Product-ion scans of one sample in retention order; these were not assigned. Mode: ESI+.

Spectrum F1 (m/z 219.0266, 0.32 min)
84.9597 999
88.9524 94
98.9752 906
100.9908 286
110.9753 214
112.9909 117
116.9856 484
119.0014 99
119.0192 137
125.9912 168
128.9860 319
129.0033 474
131.0014 243
134.9968 230
143.0187 116
145.0170 144
146.9963 435
147.0137 889
149.0119 234
158.9975 121
159.0137 290
161.0297 97
162.9209 162
165.0071 567
173.0117 144
173.0291 130
174.9913 164
177.0071 100
177.0241 153
180.9309 253
183.0169 259
190.9879 248
191.0222 169
200.9371 124
201.0072 109
209.0323 121

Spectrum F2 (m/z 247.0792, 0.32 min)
84.9597 46
90.9765 17
98.9753 29
110.9752 11
116.9857 18
128.9856 12
131.0015 12
143.0014 10
146.9960 9
157.0468 29
158.9272 24
158.9966 10
160.9610 16
173.0117 13
174.9908 10
176.9382 30
183.9804 22
186.9226 11
188.9554 102
189.0074 17
192.9859 42
194.9483 10
200.9380 9
201.0073 11
204.9337 22
206.9659 121
218.9485 14
218.9670 11
219.0179 70
222.9440 14
229.0478 21
229.0685 12
232.9278 28
236.9763 21
237.0280 71
247.0787 999

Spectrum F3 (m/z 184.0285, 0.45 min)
84.9597 55
143.0014 282
159.0328 46
161.0121 999
161.0482 75
166.0495 44
179.0225 296
184.0280 145

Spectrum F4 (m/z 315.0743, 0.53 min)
129.0220 68
131.0013 105
145.0164 67
147.0327 110
155.0009 140
157.0178 170
161.0118 66
170.9956 73
171.0330 105
173.0119 964
175.0277 131
175.0446 75
185.0115 79
187.0278 205
189.0076 166
189.0431 138
191.0225 999
199.0276 122
201.0428 121
203.0218 131
205.0385 120
207.0172 100
209.0327 73
213.0412 73
215.0588 108
217.0379 147
233.0698 108
235.0483 78
253.0736 71
258.9791 74
260.9960 91
269.0313 68
286.9749 99
297.0615 165
304.9861 79
315.0753 92

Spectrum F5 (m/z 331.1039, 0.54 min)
98.9751 103
131.0015 161
147.0325 96
149.0120 106
155.0016 155
157.0176 133
161.0118 91
169.0174 96
170.9966 153
171.0327 154
173.0121 999
175.0271 168
187.0278 390
189.0070 733
189.0433 266
191.0224 886
199.0277 112
201.0432 210
203.0227 187
203.0586 117
205.0379 278
207.0176 539
213.0435 103
215.0237 351
215.0584 479
221.0332 133
231.0186 207
231.0534 149
233.0334 438
233.0694 502
243.0535 167
251.0807 174
261.0648 128
313.0595 193
313.0962 240
331.1034 561

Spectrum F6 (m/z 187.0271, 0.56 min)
99.0439 999
101.0232 40
143.0014 41
145.0494 206
161.0120 102
170.9962 42

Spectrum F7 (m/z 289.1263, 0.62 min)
84.9596 36
98.9752 32
161.0120 33
170.9960 37
173.0118 86
173.0493 31
189.0067 158
189.0432 44
191.0226 72
191.0583 60
199.0266 34
201.0424 57
203.0586 31
206.9656 36
207.0169 113
212.0700 52
215.0889 762
217.0376 39
230.0813 190
243.0543 43
261.0640 50
289.1259 999

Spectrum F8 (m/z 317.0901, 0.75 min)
141.0224 41
159.0329 88
185.0119 322
189.0429 49
203.0224 999
207.0533 40
221.0331 461
299.0795 61
317.0880 196

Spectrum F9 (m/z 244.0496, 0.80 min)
84.9598 135
141.0220 62
147.0328 57
159.0327 84
175.0277 65
185.0119 312
193.0381 43
203.0224 999
221.0332 559
226.1074 51

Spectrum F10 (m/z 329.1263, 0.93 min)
143.0376 50
161.0485 118
169.0169 82
187.0276 899
199.0639 259
204.9333 114
205.0383 999
217.0747 341
223.0488 55
283.0166 53
301.0261 95
311.0113 57
311.1159 563
329.1259 479

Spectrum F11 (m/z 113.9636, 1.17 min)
79.0543 47
90.9476 999
96.0808 41
97.0285 59
108.9582 191
113.9636 359

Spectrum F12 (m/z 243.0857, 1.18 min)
91.0541 97
95.0492 85
107.0491 61
109.0647 107
119.0491 50
123.0440 181
133.0282 157
135.0438 50
137.0595 230
140.0466 914
145.0164 57
147.0437 70
155.0701 999
163.0273 46
165.0543 233
171.0648 56
173.0119 63
173.0807 41
179.0701 159
180.0415 164
181.0493 953
193.0494 301
195.0649 221
197.0484 65
197.0806 113
207.0651 381
215.0587 153
225.0755 193
243.0844 644

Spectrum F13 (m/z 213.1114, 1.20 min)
79.0542 86
81.0699 85
83.0492 64
93.0698 125
95.0491 87
95.0853 77
97.0647 73
105.0697 68
107.0490 95
107.0854 327
109.0647 128
111.0803 999
121.0648 83
121.1010 116
123.0803 214
125.0596 104
125.0958 74
131.0853 143
133.0647 59
133.1007 64
135.0439 60
135.0806 178
149.0594 62
149.0961 281
151.0390 59
151.0753 346
153.0545 69
153.0907 217
159.0804 71
167.0694 189
169.0858 616
171.0328 62
177.0905 314
195.0320 134
195.1009 658
213.1098 895

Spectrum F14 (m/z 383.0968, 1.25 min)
185.0488 83
203.0588 242
211.0275 168
220.0699 56
221.0682 131
229.0383 999
247.0488 929
265.0604 44
383.0995 348

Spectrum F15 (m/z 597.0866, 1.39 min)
114.0895 21
126.8409 19
135.8821 18
164.9212 25
239.0866 24
357.1885 101
371.1636 21
477.1378 297
517.1281 29
597.0863 999

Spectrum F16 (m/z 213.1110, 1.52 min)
79.0542 83
81.0701 142
93.0697 78
95.0492 97
95.0854 92
97.0651 50
99.0440 137
107.0489 85
107.0852 60
109.0648 189
111.0439 75
111.0804 92
123.0804 121
125.0597 64
125.0963 61
135.0806 66
139.0388 115
149.0960 64
151.0388 136
151.0752 41
153.0912 131
167.0702 999
167.1067 70
169.0863 44
177.0905 41
181.0500 48
183.1011 45
195.0645 47
195.1003 131
213.1099 553

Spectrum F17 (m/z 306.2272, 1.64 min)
76.0126 174
194.9206 197
288.1600 395
306.2285 999

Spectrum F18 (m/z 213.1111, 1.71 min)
81.0698 61
83.0493 43
84.9597 42
85.0284 66
88.0760 45
93.0697 81
95.0490 112
95.0855 87
97.0646 75
99.0441 53
100.9211 42
105.0694 40
107.0490 60
107.0854 88
109.0647 161
111.0438 43
111.0802 102
121.1012 91
123.0803 86
125.0595 66
125.0960 92
131.0851 56
134.1075 40
135.0802 147
149.0959 107
151.0752 60
153.0547 56
153.0908 723
155.0694 43
167.0699 148
167.1069 112
169.0488 47
177.0913 113
195.0636 60
195.1009 229
213.1096 999

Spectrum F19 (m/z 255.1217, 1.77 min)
95.0490 67
97.0652 57
99.0439 51
107.0851 53
109.0648 107
111.0802 85
113.0594 76
123.0799 62
135.0805 63
145.1012 49
153.0912 50
163.0748 45
163.1130 44
167.1058 62
173.0962 83
177.0905 117
191.1065 48
195.1009 62
209.0433 65
209.1172 54
219.1021 58
223.1502 43
227.0699 61
237.1110 141
255.1199 999

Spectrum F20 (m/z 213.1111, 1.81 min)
79.0544 42
81.0700 52
83.0492 80
85.0284 42
85.0647 87
93.0698 163
95.0491 90
95.0855 126
97.0647 56
99.0439 78
101.0598 79
107.0488 110
107.0856 134
109.0647 154
111.0441 134
111.0803 403
121.1007 52
123.0805 51
125.0597 84
125.0955 133
129.0544 48
131.0853 68
135.0802 191
139.1116 62
140.0466 96
149.0959 151
153.0909 999
155.0704 128
163.0387 82
167.0701 96
167.1066 100
177.0909 139
185.0480 49
195.0637 46
195.1008 294
213.1097 677

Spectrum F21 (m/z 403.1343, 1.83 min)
75.9046 35
78.0846 37
95.9428 37
192.9946 39
199.0270 94
217.0380 542
235.0489 237
302.9489 38
397.9757 41
403.1298 999

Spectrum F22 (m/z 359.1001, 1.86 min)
199.0275 278
217.0382 999
235.0487 365
359.0999 215

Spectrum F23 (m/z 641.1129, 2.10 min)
164.9201 25
195.0600 14
239.0872 21
287.1459 17
401.2139 118
415.1909 13
433.1117 17
477.1375 13
521.1630 305
561.1564 18
641.1125 999

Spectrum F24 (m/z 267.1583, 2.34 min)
81.0699 100
93.0698 123
95.0491 103
95.0855 109
97.0647 126
99.0440 301
101.0596 187
105.0697 98
107.0854 158
109.0647 136
111.0804 217
119.0855 110
121.0646 82
121.1011 151
123.0803 281
125.0596 207
125.0961 139
131.0854 94
135.0805 116
139.0753 101
141.0909 111
145.1009 129
147.1166 82
149.0959 317
163.1116 151
167.1065 283
171.1167 140
173.0959 132
189.1272 357
191.1064 403
207.1378 245
209.1170 999
213.1269 104
231.1378 241
249.1481 623
267.1572 912

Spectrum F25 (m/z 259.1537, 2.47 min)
81.0701 67
85.0648 100
93.0699 125
95.0488 72
95.0855 170
97.0648 435
99.0439 104
101.0596 171
105.0695 64
107.0855 143
109.0647 92
111.0804 534
119.0855 134
121.0646 89
121.1015 115
123.0804 68
127.0752 161
131.0852 102
133.1012 79
135.0801 90
139.0753 375
143.0853 66
145.1010 171
149.0956 85
151.0754 66
159.1165 254
163.1116 274
167.1066 72
177.1274 355
181.1224 99
187.1114 153
195.1379 110
205.1222 541
223.1326 479
241.1434 121
259.1511 999

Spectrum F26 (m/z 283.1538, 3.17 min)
81.0699 45
83.0492 40
93.0698 84
95.0490 57
95.0854 71
97.0647 79
99.0440 200
101.0596 31
105.0696 36
107.0855 64
109.0647 56
109.1009 34
111.0804 45
112.0869 58
119.0856 49
121.1010 43
123.0802 81
125.0596 109
125.0959 37
127.0752 34
127.1117 69
135.0800 31
137.0959 58
145.1013 37
149.0961 42
151.0750 32
155.1066 33
159.1167 38
163.1119 49
165.0905 79
183.1011 32
197.1172 32
205.1220 41
223.1324 96
265.1429 60
283.1513 999

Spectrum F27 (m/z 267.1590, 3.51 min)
81.0701 202
85.0649 161
93.0698 246
95.0490 189
95.0855 214
97.0646 208
99.0440 228
105.0699 151
107.0854 279
109.0647 256
109.1012 131
111.0803 196
119.0854 199
121.0646 127
121.1010 239
123.0802 225
125.0597 134
125.0958 120
131.0855 120
133.1009 162
135.0803 156
139.0752 172
145.1011 187
147.1163 129
149.0961 179
163.1116 164
171.1168 114
173.0958 115
181.1223 153
189.1275 162
191.1066 206
207.1378 150
209.1171 413
231.1378 217
249.1478 371
267.1572 999

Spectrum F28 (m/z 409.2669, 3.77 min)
81.0700 442
83.0493 430
85.0650 563
93.0699 678
95.0490 479
95.0857 451
97.0646 489
99.0441 819
105.0700 412
107.0855 690
109.0648 735
109.1012 394
111.0804 515
119.0854 508
121.0648 400
121.1010 493
123.0804 665
125.0960 999
133.1011 391
135.0802 534
137.0959 381
145.1010 473
147.1167 341
149.0959 579
151.1114 309
153.0910 390
161.0960 372
163.1117 542
165.0909 376
167.0701 797
175.1121 307
179.1064 448
347.2179 346
373.2418 357
391.2072 686
391.2572 360

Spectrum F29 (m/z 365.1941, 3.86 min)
81.0699 62
83.0493 79
93.0698 94
95.0490 61
95.0854 93
99.0440 140
105.0699 62
107.0855 85
109.0647 100
109.1010 64
111.0804 87
119.0856 81
121.0646 57
121.1010 58
123.0416 127
123.0803 83
125.0596 49
125.0959 57
127.1116 67
133.1010 68
135.0803 83
137.0959 49
145.1008 54
149.0570 59
149.0963 76
159.1170 62
161.0962 58
163.0738 48
165.0908 76
167.0686 61
195.0998 59
205.1227 48
209.1153 62
337.1971 47
347.1837 117
365.1929 999

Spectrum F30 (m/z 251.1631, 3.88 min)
81.0700 77
85.0648 82
91.0542 40
93.0698 161
95.0490 57
95.0854 91
99.0440 163
105.0698 84
107.0854 98
109.0647 167
109.1010 39
111.0803 61
119.0854 60
121.0645 46
121.1010 42
123.0804 149
125.0959 61
131.0855 64
133.1010 130
135.0802 112
145.1011 68
147.1166 83
149.0960 60
151.1117 70
157.1011 59
159.1167 40
163.1115 44
173.1324 66
175.1116 193
187.1478 44
191.1429 89
193.1224 53
197.1323 34
215.1431 81
233.1532 185
251.1620 999

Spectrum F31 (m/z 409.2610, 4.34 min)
79.0542 91
81.0701 133
83.0493 178
85.0650 119
93.0699 180
95.0492 111
95.0855 164
97.0647 113
99.0441 197
105.0697 145
107.0856 175
109.0649 208
109.1014 95
111.0803 96
119.0858 131
121.1011 126
123.0803 179
125.0958 245
127.1116 157
133.1013 152
135.0802 138
137.0957 147
145.1011 125
147.0798 92
147.1166 102
149.0961 116
153.0913 104
155.1064 100
161.0961 94
163.1116 92
165.0904 116
205.1226 134
267.1561 90
335.2187 160
391.2517 110
409.2562 999

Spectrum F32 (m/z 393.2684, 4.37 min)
81.0700 205
83.0493 184
93.0699 277
95.0492 163
95.0854 236
97.0647 183
99.0440 351
105.0698 166
107.0855 338
109.0647 264
109.1012 190
111.0804 172
119.0854 191
121.0646 146
121.1010 221
123.0804 314
125.0960 418
127.1115 216
133.1011 190
135.0804 265
137.0958 162
145.1010 218
147.1167 150
149.0960 233
151.1115 142
153.0908 155
161.0959 175
163.1115 217
187.1120 141
189.1272 181
205.1223 309
349.2350 181
357.2424 144
375.2144 153
375.2562 226
393.2632 999

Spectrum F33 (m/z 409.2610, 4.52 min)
81.0701 244
83.0492 357
85.0649 173
93.0700 280
95.0491 186
95.0855 277
97.0648 150
99.0441 294
105.0698 163
107.0854 359
109.0648 260
109.1011 228
111.0802 163
119.0855 306
121.0649 165
121.1012 213
123.0803 316
125.0598 125
125.0961 401
127.1112 216
131.0853 150
133.1012 258
135.0800 198
135.1166 133
137.0962 166
145.1013 137
149.0961 245
151.1120 183
153.0909 209
155.1068 134
159.1169 138
161.0964 147
163.1121 165
171.1169 121
391.2553 163
409.2628 999

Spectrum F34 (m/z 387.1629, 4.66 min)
125.0959 50
136.9213 103
154.9321 342
172.9427 999
190.9532 804
323.1199 204
341.1305 987
359.1412 113
364.1455 41

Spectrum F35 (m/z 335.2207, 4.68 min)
81.0701 104
83.0855 55
89.0596 121
91.0542 59
93.0698 88
95.0492 66
95.0855 146
99.0441 65
105.0700 73
107.0855 126
109.0645 72
109.1012 105
111.0805 75
119.0856 111
121.0647 65
121.1011 110
123.0804 112
125.0960 93
131.0856 68
133.1012 81
135.0804 88
137.0961 66
145.1008 80
147.1168 78
149.0963 64
151.1115 54
159.1169 69
161.0959 59
163.1118 76
165.0918 57
171.1165 60
173.0959 64
233.1534 75
271.2054 97
317.2105 141
335.2194 999

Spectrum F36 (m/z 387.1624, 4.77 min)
97.1011 46
125.0961 47
136.9215 109
154.9321 344
172.9427 999
190.9531 783
323.1201 204
341.1303 870
359.1407 91

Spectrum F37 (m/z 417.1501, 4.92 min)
113.9636 999
131.9742 438
211.9308 312
229.9411 76
255.1402 68
271.1355 45
273.1510 299
291.1616 69
371.1187 40

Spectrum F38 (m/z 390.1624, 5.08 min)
241.1472 78
243.1629 363
259.1571 82
261.1734 409
269.1779 62
285.1730 68
287.1891 999
305.1992 149
349.1348 270
367.1457 640
385.1571 94

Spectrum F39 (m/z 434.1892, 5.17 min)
241.1478 52
243.1628 354
259.1579 70
261.1735 418
287.1891 607
305.1992 75
311.1893 51
313.2042 176
331.2152 831
349.2251 40
393.1613 999
411.1721 541
434.1879 70

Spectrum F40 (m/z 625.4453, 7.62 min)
81.0699 689
83.0856 420
93.0699 389
95.0854 999
97.1011 455
105.0697 462
107.0855 767
109.1011 792
119.0856 299
121.1010 610
123.1165 333
125.0959 267
133.1011 336
135.0804 302
135.1164 333
137.1324 624
145.1011 382
147.0802 268
147.1166 314
157.1009 303
159.0802 253
159.1170 344
161.0957 235
171.1167 245
187.1116 248
197.1322 251
201.1274 260
215.1428 311
229.1583 254
241.1583 237
253.1942 352
297.1848 252
299.1994 397
437.3401 340
607.4379 440
625.4405 962

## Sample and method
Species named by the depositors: Homo sapiens
Acquired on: Q Exactive
This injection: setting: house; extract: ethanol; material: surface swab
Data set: Homechem LCMS data
Tags: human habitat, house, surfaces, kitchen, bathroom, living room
